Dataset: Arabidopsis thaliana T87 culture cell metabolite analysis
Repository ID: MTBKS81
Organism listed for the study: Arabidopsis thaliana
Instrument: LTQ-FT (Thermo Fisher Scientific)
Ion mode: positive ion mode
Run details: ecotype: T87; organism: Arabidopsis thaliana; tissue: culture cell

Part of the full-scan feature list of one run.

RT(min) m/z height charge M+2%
6.80 684.257 3.9e4 - -
6.80 1388.510 1.6e4 - -
6.80 351.134 1.3e4 - -
6.82 417.155 3.9e4 - -
6.82 234.019 2.9e4 - -
6.83 299.127 2.4e4 - -
6.85 429.069 1.4e4 - -
6.86 436.179 5.0e4 - -
6.86 583.239 3.8e4 - -
6.86 608.159 3.7e4 - -
6.86 294.263 3.0e4 - -
6.86 538.181 2.6e4 - -
6.86 521.166 2.4e4 - -
6.88 771.193 4.0e4 - -
6.88 1260.369 3.5e4 - -
6.88 750.264 3.1e4 - -
6.88 897.291 1.9e4 - -
6.88 241.119 1.7e4 - -
6.88 560.150 1.2e4 - -
6.89 576.123 2.1e4 - -
6.89 374.099 2.0e4 - -
6.89 1044.342 1.8e4 - -
6.91 918.253 5.1e4 - -
6.91 555.194 3.3e4 - -
6.91 213.090 2.7e4 - -
6.92 1049.336 1.8e4 - -
6.95 325.113 2.9e4 - -
6.95 1048.307 1.5e4 - -
6.97 738.190 5.3e4 1 -
6.97 1207.444 4.2e4 - -
6.97 263.016 2.9e4 - -
6.97 770.154 2.6e4 - -
6.97 1401.502 2.0e4 - -
6.97 1046.389 1.3e4 - -
6.98 1368.493 4.3e4 - -
6.98 1227.369 3.8e4 - -
6.98 550.235 3.2e4 - -
6.98 522.192 3.0e4 - -
6.98 1059.376 2.7e4 - -
6.98 271.566 1.4e4 - -
6.98 864.290 1.3e4 - -
7.00 1047.302 4.1e4 - -
7.00 1031.329 2.8e4 - -
7.00 261.102 1.4e4 - -
7.01 249.206 3.1e4 - -
7.01 885.250 3.0e4 - -
7.01 1211.394 2.0e4 - -
7.03 365.105 3.1e4 - -
7.03 295.267 1.3e4 - -
7.04 610.202 2.5e4 - -
7.04 381.074 2.5e4 - -
7.04 242.087 2.4e4 - -
7.04 360.154 1.8e4 - -
7.06 382.083 2.1e4 - -
7.11 1027.382 3.9e4 - -
7.14 332.059 3.1e4 - -
7.15 277.103 3.6e4 - -
7.18 307.080 2.5e4 - -
7.26 310.083 1.4e4 - -
7.27 366.285 4.6e4 - -
7.27 922.258 3.7e4 - -
7.27 992.326 3.4e4 - -
7.27 325.103 2.3e4 - -
7.30 653.131 3.7e4 - -
7.30 325.104 3.2e4 - -
7.30 346.047 2.9e4 - -
7.30 615.160 2.7e4 - -
7.32 500.119 4.2e4 - -
7.32 650.220 2.9e4 - -
7.32 309.090 2.8e4 - -
7.33 688.164 1.8e4 - -
7.33 307.588 1.7e4 - -
7.33 266.232 1.6e4 - -
7.35 308.073 9.5e3 - -
7.36 249.206 4.5e4 - -
7.36 652.205 1.8e4 - -
7.36 308.110 1.1e4 - -
7.38 308.097 1.4e4 - -
7.39 652.215 1.3e4 - -
7.41 573.099 1.1e4 - -
7.42 325.105 1.9e4 - -
7.44 223.442 1.3e4 - -
7.47 249.206 4.1e4 - -
7.50 295.267 1.5e4 - -
7.55 702.267 2.9e4 1 -
7.55 382.083 1.2e4 - -
7.56 723.197 2.4e4 - -
7.56 381.074 1.3e4 - -
7.56 915.214 9.0e3 - -
7.56 992.326 8.6e3 - -
7.59 252.217 1.7e4 - -
7.61 266.232 2.0e4 - -
7.61 381.084 5.0e3 - -
7.62 707.223 2.6e4 - -
7.65 365.106 2.9e4 - -
7.67 360.145 1.9e4 - -
7.67 249.207 1.5e4 - -
7.67 295.267 1.4e4 - -
7.67 391.284 7.5e3 - -
7.72 388.182 1.4e4 - -
7.73 589.069 7.4e3 - -
7.75 266.232 1.7e4 - -
7.78 263.016 7.5e3 - -
7.78 436.343 6.4e3 - -
7.79 381.074 1.2e4 - -
7.81 365.100 5.2e3 - -
7.84 251.069 5.1e3 - -
7.86 295.267 1.7e4 - -
7.86 361.154 1.4e4 - -
7.89 381.084 4.8e3 - -
7.90 383.078 5.0e3 - -
7.92 266.232 1.6e4 - -
7.96 295.267 1.3e4 - -
7.96 515.093 6.8e3 - -
7.98 382.083 7.7e3 - -
8.04 388.182 9.7e3 - -
8.15 250.209 5.9e3 - -
8.17 308.091 2.3e4 - -
8.17 266.232 1.8e4 - -
8.17 295.267 1.3e4 - -
8.20 322.295 4.2e3 - -
8.22 295.268 1.3e4 - -
8.22 436.343 6.8e3 - -
8.25 271.188 5.7e3 - -
8.25 224.185 5.3e3 - -
8.25 223.444 5.2e3 - -
8.26 287.162 6.5e3 - -
8.26 223.441 4.0e3 - -
8.31 361.154 7.7e3 - -
8.31 207.159 6.3e3 - -
8.31 515.092 4.7e3 - -
8.33 250.209 6.4e3 - -
8.34 324.207 4.3e3 - -
8.36 266.232 1.4e4 - -
8.40 361.154 7.9e3 - -
8.40 391.285 7.6e3 - -
8.40 365.100 3.7e3 - -
8.45 266.232 1.3e4 - -
8.45 295.264 3.9e3 - -
8.58 223.441 4.2e3 - -
8.59 522.204 7.0e3 - -
8.61 295.267 1.5e4 - -
8.63 324.207 4.1e3 - -
8.66 360.154 3.5e3 - -
8.69 543.133 5.8e3 - -
8.69 224.185 2.8e3 - -
8.71 249.206 3.4e4 - -
8.77 250.209 6.8e3 - -
8.78 207.159 6.4e3 - -
8.80 252.217 1.8e4 - -
8.82 271.188 5.2e3 - -
8.85 295.267 1.3e4 - -
8.91 360.145 4.5e3 - -
8.96 249.206 2.9e4 - -
8.97 309.095 3.4e3 - -
8.99 271.188 4.8e3 - -
9.01 295.268 1.3e4 - -
9.01 573.107 6.4e3 - -
9.02 266.232 1.5e4 - -
9.02 445.000 8.5e3 - -
9.07 552.177 9.3e3 - -
9.07 460.974 8.7e3 - -
9.10 223.444 9.9e3 - -
9.11 230.990 3.9e4 - -
9.13 807.035 9.3e3 - -
9.16 438.981 1.6e4 - -
9.18 360.150 1.8e4 - -
9.18 807.081 1.0e4 - -
9.19 599.059 1.7e4 - -
9.19 621.054 1.3e4 - -
9.21 308.021 1.1e4 - -
9.21 203.521 8.1e3 - -
9.21 211.509 7.9e3 - -
9.21 230.982 7.0e3 - -
9.22 201.043 5.5e3 - -
9.24 308.091 2.2e4 - -
9.24 403.091 1.8e4 - -
9.24 234.060 1.3e4 - -
9.24 425.016 8.9e3 - -
9.25 437.973 2.6e4 - -
9.25 786.142 1.9e4 - -
9.25 596.564 1.9e4 - -
9.25 256.042 8.1e3 - -
9.25 211.507 7.4e3 - -
9.27 249.206 3.6e4 - -
9.27 294.264 3.1e4 - -
9.27 808.067 2.2e4 - -
9.27 238.091 1.8e4 - -
9.27 215.017 1.3e4 - -
9.27 402.093 1.1e4 - -
9.30 1170.197 2.4e4 - -
9.30 385.062 1.3e4 - -
9.30 266.232 1.2e4 - -
9.30 201.043 7.0e3 - -
9.31 223.445 1.4e4 - -
9.31 203.522 1.1e4 - -
9.33 404.035 3.3e4 - -
9.36 215.016 3.3e4 - -
9.36 294.264 2.9e4 - -
9.41 407.049 9.9e3 - -
9.42 404.035 4.0e4 - -
9.44 385.061 3.7e4 - -
9.44 238.092 3.4e4 - -
9.44 234.059 2.1e4 - -
9.44 500.550 1.8e4 - -
9.44 203.521 8.1e3 - -
9.47 692.076 2.1e4 - -
9.48 596.063 4.1e4 - -
9.48 1362.220 9.8e3 - -
9.50 408.047 2.1e4 - -
9.51 215.017 1.6e4 - -
9.51 256.043 1.2e4 - -
9.51 201.043 9.3e3 - -
9.54 210.059 3.4e4 - -
9.54 294.263 3.1e4 - -
9.56 230.991 3.3e4 - -
9.56 234.060 3.3e4 - -
9.57 211.508 7.2e3 - -
9.60 437.973 1.9e4 - -
9.60 409.021 1.3e4 - -
9.62 425.015 1.1e4 - -
9.63 385.062 2.8e4 - -
9.63 402.082 2.1e4 - -
9.63 423.010 1.7e4 - -
9.65 210.059 3.5e4 - -
9.67 391.284 1.3e4 - -
9.67 404.537 1.1e4 - -
9.68 438.981 1.6e4 - -
9.70 215.016 3.2e4 - -
9.70 230.988 1.9e4 - -
9.71 211.064 1.5e4 - -
9.73 215.014 1.1e4 - -
9.74 404.035 3.4e4 - -
9.76 407.037 2.0e4 - -
9.77 424.021 2.0e4 - -
9.77 409.019 1.9e4 - -
9.77 266.232 1.3e4 - -
9.77 223.443 1.0e4 - -
9.77 232.988 8.4e3 - -
9.79 211.508 8.6e3 - -
9.80 238.092 2.3e4 - -
9.83 403.092 2.0e4 - -
9.83 360.150 1.4e4 - -
9.83 234.060 1.3e4 - -
9.83 407.048 1.0e4 - -
9.83 807.036 9.3e3 - -
9.85 256.042 1.1e4 - -
9.88 621.053 1.4e4 - -
9.88 616.040 1.3e4 - -
9.88 203.522 9.0e3 - -
9.91 252.216 1.8e4 - -
9.91 615.020 7.7e3 - -
9.93 615.036 5.2e4 - -
9.94 211.509 6.4e3 - -
9.96 294.265 4.0e4 - -
9.97 360.150 1.3e4 - -
9.97 404.537 9.4e3 - -
9.99 215.016 2.8e4 - -
9.99 407.037 1.6e4 - -
9.99 402.082 9.3e3 - -
10.00 409.020 2.0e4 - -
10.00 596.564 1.7e4 - -
10.00 234.061 1.0e4 - -
10.00 601.048 9.3e3 - -
10.03 203.522 6.4e3 - -
10.03 404.028 6.2e3 - -
10.05 631.009 2.4e4 - -
10.10 438.981 1.7e4 - -
10.10 360.151 1.4e4 - -
10.10 266.232 1.0e4 - -
10.17 601.049 8.5e3 - -
10.22 348.071 5.2e4 - -
10.23 330.114 2.6e4 - -
10.25 500.108 2.4e4 - -
10.25 238.092 2.0e4 - -
10.28 249.206 2.9e4 - -
10.29 210.062 3.2e4 - -
10.29 408.047 2.0e4 - -
10.33 385.062 2.2e4 - -
10.33 596.565 1.9e4 - -
10.33 234.060 1.8e4 - -
10.33 407.048 9.8e3 - -
10.34 807.063 5.1e4 - -
10.34 407.037 1.7e4 - -
10.35 615.036 4.8e4 - -
10.35 238.092 2.2e4 - -
10.37 215.016 2.9e4 - -
10.37 438.981 1.4e4 - -
10.38 409.019 2.0e4 - -
10.38 203.521 8.1e3 - -
10.40 596.063 4.4e4 - -
10.40 308.092 2.0e4 - -
10.40 256.042 1.5e4 - -
10.40 402.081 1.2e4 - -
10.43 424.021 1.7e4 - -
10.43 500.038 1.4e4 - -
10.48 404.035 3.6e4 - -
10.48 249.206 2.8e4 - -
10.49 308.021 1.7e4 - -
10.49 402.082 1.3e4 - -
10.49 407.048 1.2e4 - -
10.49 1206.085 7.9e3 - -
10.49 211.508 7.8e3 - -
10.51 407.037 1.8e4 - -
10.51 203.521 1.2e4 - -
10.51 403.092 1.1e4 - -
10.52 215.016 3.5e4 - -
10.52 249.206 2.6e4 - -
10.52 201.043 6.8e3 - -
10.54 252.217 1.2e4 - -
10.54 215.017 9.7e3 - -
10.54 500.056 7.5e3 - -
10.55 437.973 1.9e4 - -
10.57 404.537 1.2e4 - -
10.58 616.040 1.5e4 - -
10.58 391.285 6.2e3 - -
10.60 808.066 2.2e4 - -
10.60 786.143 1.8e4 - -
10.60 404.029 6.6e3 - -
10.61 238.092 1.9e4 - -
10.61 408.047 1.5e4 - -
10.61 295.267 1.1e4 - -
10.61 500.039 7.5e3 - -
10.63 409.020 1.9e4 - -
10.63 266.232 1.3e4 - -
10.65 424.021 1.2e4 - -
10.65 201.043 4.9e3 - -
10.65 596.048 3.9e3 - -
10.66 234.061 1.5e4 - -
10.66 621.054 1.5e4 - -
10.66 403.532 6.6e3 - -
10.68 425.016 7.1e3 - -
10.69 230.990 4.2e4 - -
10.69 210.061 3.9e4 - -
10.69 385.061 1.9e4 - -
10.72 500.049 4.2e4 - -
10.72 404.035 2.5e4 - -
10.74 391.285 1.2e4 - -
10.74 234.061 9.0e3 - -
10.75 429.026 9.0e3 - -
10.77 252.216 1.4e4 - -
10.82 360.150 1.2e4 - -
10.85 615.020 4.0e3 - -
10.86 295.267 1.1e4 - -
10.88 294.261 1.5e4 - -
10.88 807.079 5.4e3 - -
10.91 266.232 1.4e4 - -
10.92 252.216 2.0e4 - -
10.94 360.150 7.8e3 - -
10.96 789.053 1.0e4 - -
11.00 249.206 3.5e4 - -
11.00 807.036 5.8e3 - -
11.05 210.061 3.4e4 - -
11.06 238.092 1.8e4 - -
11.09 596.063 4.8e4 - -
11.09 234.060 2.9e4 - -
11.09 210.059 2.9e4 - -
11.09 500.551 1.9e4 - -
11.09 621.053 1.6e4 - -
11.09 423.010 9.7e3 - -
11.11 402.081 1.6e4 - -
11.11 594.115 1.2e4 - -
11.14 385.061 4.3e4 - -
11.14 692.075 2.3e4 - -
11.14 1170.196 1.9e4 - -
11.14 203.521 1.2e4 - -
11.14 256.042 1.1e4 - -
11.16 385.062 4.0e4 - -
11.16 404.035 3.0e4 - -
11.16 596.564 1.7e4 - -
11.16 211.064 1.1e4 - -
11.16 1362.226 1.1e4 - -
11.16 201.043 8.8e3 - -
11.19 234.060 3.7e4 - -
11.19 238.092 3.2e4 - -
11.20 408.047 2.3e4 - -
11.20 500.038 8.7e3 - -
11.22 769.117 1.9e4 - -
11.25 692.077 1.5e4 - -
11.25 407.048 9.7e3 - -
11.26 402.082 1.7e4 - -
11.28 500.049 4.7e4 - -
11.28 230.988 1.5e4 - -
11.29 407.037 1.9e4 - -
11.29 203.522 1.0e4 - -
11.31 786.143 2.2e4 - -
11.31 256.042 1.7e4 - -
11.31 404.537 1.3e4 - -
11.31 308.022 9.8e3 - -
11.34 215.016 2.8e4 - -
11.34 631.009 2.0e4 - -
11.34 823.036 5.5e3 - -
11.35 438.981 1.4e4 - -
11.35 266.232 1.1e4 - -
11.37 295.267 1.5e4 - -
11.40 249.207 1.6e4 - -
11.40 616.040 8.3e3 - -
11.42 409.020 1.7e4 - -
11.42 438.982 1.3e4 - -
11.42 391.284 1.1e4 - -
